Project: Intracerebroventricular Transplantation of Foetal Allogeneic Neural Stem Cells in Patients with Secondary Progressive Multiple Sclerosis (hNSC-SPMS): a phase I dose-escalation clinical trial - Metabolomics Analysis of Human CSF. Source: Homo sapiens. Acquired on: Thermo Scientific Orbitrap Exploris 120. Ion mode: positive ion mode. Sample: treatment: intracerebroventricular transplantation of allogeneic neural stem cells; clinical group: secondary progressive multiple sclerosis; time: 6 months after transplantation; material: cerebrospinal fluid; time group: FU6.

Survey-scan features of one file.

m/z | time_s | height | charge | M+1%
174.0247 | 36 | 1.3e5 | - | -
260.0102 | 36 | 1.3e5 | - | -
76.0395 | 36 | 1.3e5 | - | -
115.0391 | 36 | 1.3e5 | - | -
88.5210 | 36 | 1.2e5 | - | -
97.9916 | 36 | 1.2e5 | - | -
424.9559 | 36 | 1.1e5 | - | -
311.9716 | 36 | 1.0e5 | - | -
87.5344 | 36 | 1.0e5 | - | -
170.0299 | 36 | 1.0e5 | - | -
283.0262 | 36 | 9.9e4 | - | -
90.0465 | 36 | 8.9e4 | - | -
401.9398 | 36 | 8.3e4 | - | -
129.9792 | 36 | 8.2e4 | - | -
120.0128 | 36 | 8.1e4 | - | -
177.0509 | 36 | 7.5e4 | - | -
270.9459 | 36 | 7.2e4 | - | -
239.0163 | 36 | 6.7e4 | - | -
193.0458 | 36 | 6.6e4 | - | -
198.9401 | 36 | 6.2e4 | - | -
159.0139 | 36 | 5.6e4 | - | -
170.0410 | 36 | 6.6e5 | 1 | 21
103.5517 | 36 | 5.7e5 | - | -
261.0055 | 36 | 5.5e5 | 1 | 22
284.0215 | 36 | 3.9e5 | 1 | 28
95.5457 | 36 | 3.5e5 | - | -
93.0390 | 36 | 3.2e5 | - | -
88.0233 | 36 | 3.1e5 | - | -
118.0350 | 36 | 2.6e5 | - | -
98.0346 | 36 | 2.5e5 | - | -
317.0723 | 36 | 2.4e5 | 2 | 53
286.9584 | 36 | 2.3e5 | - | -
92.5404 | 36 | 1.9e5 | - | -
140.5261 | 36 | 1.8e5 | - | -
103.0505 | 36 | 1.8e5 | - | -
182.9625 | 36 | 1.6e5 | - | -
142.0350 | 36 | 1.6e5 | - | -
129.0146 | 36 | 1.6e5 | - | -
195.0615 | 36 | 1.6e5 | - | -
103.0392 | 36 | 1.4e5 | - | -
128.5197 | 36 | 1.3e5 | - | -
206.6489 | 36 | 1.3e5 | - | -
92.5414 | 36 | 1.1e5 | - | -
280.9931 | 36 | 1.0e5 | - | -
202.9706 | 36 | 1.0e5 | - | -
112.0558 | 36 | 9.6e4 | - | -
273.9495 | 36 | 9.1e4 | - | -
111.5582 | 36 | 8.8e4 | - | -
402.9365 | 36 | 7.5e4 | - | -
206.0441 | 36 | 7.3e4 | - | -
114.0551 | 36 | 7.1e4 | - | -
267.2684 | 36 | 6.9e4 | - | -
227.9840 | 36 | 6.4e4 | - | -
119.5145 | 36 | 5.1e4 | - | -
399.2590 | 36 | 5.1e4 | - | -
98.5350 | 36 | 4.9e4 | - | -
103.0533 | 37 | 5.9e5 | - | -
280.0630 | 37 | 4.1e5 | - | -
130.9665 | 37 | 3.2e5 | - | -
218.1570 | 37 | 2.7e5 | 2 | 39
242.6231 | 37 | 2.3e5 | - | -
250.9605 | 37 | 2.1e5 | - | -
134.0451 | 37 | 1.6e5 | - | -
107.0398 | 37 | 1.6e5 | - | -
161.0295 | 37 | 1.3e5 | - | -
122.5371 | 37 | 1.2e5 | - | -
231.0350 | 37 | 1.1e5 | - | -
140.0557 | 37 | 1.0e5 | - | -
75.0291 | 37 | 8.4e4 | - | -
131.0203 | 37 | 7.6e4 | - | -
104.0345 | 37 | 7.0e4 | - | -
244.9467 | 37 | 6.4e5 | 1 | 17
119.0857 | 37 | 3.9e5 | - | -
108.0733 | 37 | 2.2e5 | - | -
220.9812 | 37 | 1.9e5 | - | -
219.9844 | 37 | 1.8e5 | - | -
130.5220 | 37 | 1.8e5 | - | -
140.0277 | 37 | 1.7e5 | - | -
164.0669 | 37 | 1.6e5 | - | -
366.0997 | 37 | 1.4e5 | - | -
116.5866 | 37 | 1.2e5 | - | -
149.5973 | 37 | 1.1e5 | - | -
114.5585 | 37 | 1.0e5 | - | -
86.9927 | 37 | 1.0e5 | - | -
354.0819 | 37 | 1.0e5 | - | -
287.9594 | 37 | 9.8e4 | - | -
385.8757 | 37 | 9.4e4 | - | -
471.2077 | 37 | 7.7e4 | - | -
224.9929 | 37 | 7.3e4 | - | -
373.1050 | 37 | 6.9e4 | - | -
103.0546 | 37 | 4.2e5 | - | -
130.0863 | 37 | 2.9e5 | - | -
133.0972 | 37 | 1.8e5 | - | -
288.9561 | 37 | 1.5e5 | - | -
103.5607 | 37 | 1.4e5 | - | -
170.0465 | 37 | 1.3e5 | - | -
400.9390 | 37 | 1.1e5 | - | -
310.9754 | 37 | 1.0e5 | - | -
102.1279 | 37 | 9.5e4 | - | -
304.9690 | 37 | 8.6e4 | - | -
309.9745 | 37 | 2.3e5 | - | -
355.9800 | 37 | 9.7e4 | - | -
291.9765 | 38 | 4.9e5 | - | -
250.9499 | 38 | 3.3e5 | - | -
334.9150 | 38 | 3.3e5 | - | -
177.9961 | 38 | 2.5e5 | - | -
358.9298 | 38 | 1.7e5 | - | -
215.0876 | 38 | 9.0e4 | - | -
590.8873 | 38 | 6.8e5 | 1 | 35
402.9026 | 38 | 2.4e5 | - | -
727.8637 | 38 | 2.2e5 | 1 | 70
470.8897 | 38 | 2.0e5 | - | -
606.8651 | 38 | 1.9e5 | - | -
426.9174 | 38 | 1.8e5 | - | -
538.8773 | 38 | 1.7e5 | - | -
674.8517 | 38 | 1.6e5 | - | -
266.9274 | 38 | 1.5e5 | - | -
654.8646 | 38 | 1.3e5 | - | -
874.3360 | 38 | 1.2e5 | 2 | 72
494.9048 | 38 | 1.2e5 | - | -
864.8370 | 38 | 1.2e5 | - | -
636.1483 | 38 | 8.3e4 | - | -
714.8630 | 38 | 4.4e5 | 2 | 48
850.8378 | 38 | 3.2e5 | 2 | 94
749.3574 | 38 | 2.8e5 | - | -
817.3453 | 38 | 2.3e5 | - | -
885.3327 | 38 | 2.0e5 | - | -
646.8756 | 38 | 1.7e5 | - | -
742.8389 | 38 | 1.5e5 | - | -
681.3699 | 38 | 1.5e5 | - | -
908.3296 | 38 | 1.4e5 | - | -
840.3428 | 38 | 1.3e5 | - | -
688.8576 | 38 | 1.2e5 | - | -
825.8353 | 38 | 1.2e5 | - | -
806.8481 | 38 | 9.5e4 | - | -
782.8502 | 39 | 5.2e5 | 2 | 66
327.0516 | 39 | 3.1e5 | - | -
858.8267 | 39 | 2.7e5 | - | -
321.2401 | 39 | 1.9e5 | - | -
722.8515 | 39 | 1.7e5 | 2 | 58
756.8449 | 39 | 1.6e5 | 2 | 51
467.1020 | 39 | 1.5e5 | - | -
919.3260 | 39 | 1.4e5 | 2 | 98
319.2244 | 39 | 1.3e5 | - | -
810.8262 | 39 | 1.2e5 | - | -
828.3426 | 39 | 6.7e5 | 2 | 83
794.3491 | 39 | 6.2e5 | 2 | 127
862.3362 | 39 | 5.6e5 | 2 | 98
896.3301 | 39 | 5.2e5 | 2 | 76
665.8611 | 39 | 5.2e5 | - | -
191.0767 | 39 | 5.0e5 | - | -
658.3742 | 39 | 4.9e5 | - | -
930.3238 | 39 | 4.9e5 | 2 | 89
903.8169 | 39 | 4.4e5 | - | -
169.0947 | 39 | 2.9e5 | - | -
918.8251 | 39 | 2.8e5 | 1 | 46
298.1874 | 39 | 2.8e5 | - | -
964.3180 | 39 | 2.8e5 | 2 | 101
937.8104 | 39 | 2.7e5 | - | -
589.8853 | 39 | 2.7e5 | - | -
802.3370 | 39 | 2.2e5 | 2 | 72
711.3528 | 39 | 2.2e5 | 2 | 135
677.3583 | 39 | 2.1e5 | - | -
597.8740 | 39 | 2.1e5 | - | -
836.3304 | 39 | 1.7e5 | - | -
337.0751 | 39 | 1.6e5 | - | -
156.0421 | 39 | 1.6e5 | - | -
761.3559 | 39 | 1.5e5 | - | -
463.0266 | 39 | 1.4e5 | - | -
709.1675 | 39 | 1.2e5 | - | -
383.2041 | 39 | 1.2e5 | - | -
560.8718 | 39 | 6.8e5 | - | -
786.8250 | 39 | 6.0e5 | - | -
801.8355 | 39 | 5.9e5 | 1 | 27
835.8295 | 39 | 5.8e5 | - | -
492.8843 | 39 | 5.7e5 | - | -
692.3679 | 39 | 5.7e5 | 2 | 68
628.8591 | 39 | 5.5e5 | - | -
869.8232 | 39 | 5.0e5 | - | -
270.9777 | 39 | 4.6e5 | - | -
948.8069 | 39 | 4.4e5 | - | -
174.9380 | 39 | 4.3e5 | - | -
832.8209 | 39 | 4.2e5 | - | -
941.3217 | 39 | 4.0e5 | - | -
922.7998 | 39 | 3.9e5 | - | -
411.0937 | 39 | 3.5e5 | - | -
365.1935 | 39 | 3.4e5 | - | -
293.2087 | 39 | 3.4e5 | - | -
487.1090 | 39 | 3.1e5 | - | -
745.3464 | 39 | 3.0e5 | - | -
779.8398 | 39 | 2.9e5 | - | -
700.3558 | 39 | 2.8e5 | 2 | 49
734.3499 | 39 | 2.7e5 | - | -
381.2976 | 39 | 2.7e5 | - | -
567.3904 | 39 | 2.6e5 | - | -
738.3612 | 39 | 2.3e5 | - | -
870.3243 | 39 | 2.0e5 | - | -
395.0392 | 39 | 1.7e5 | - | -
599.0019 | 39 | 1.7e5 | - | -
926.8141 | 39 | 1.7e5 | - | -
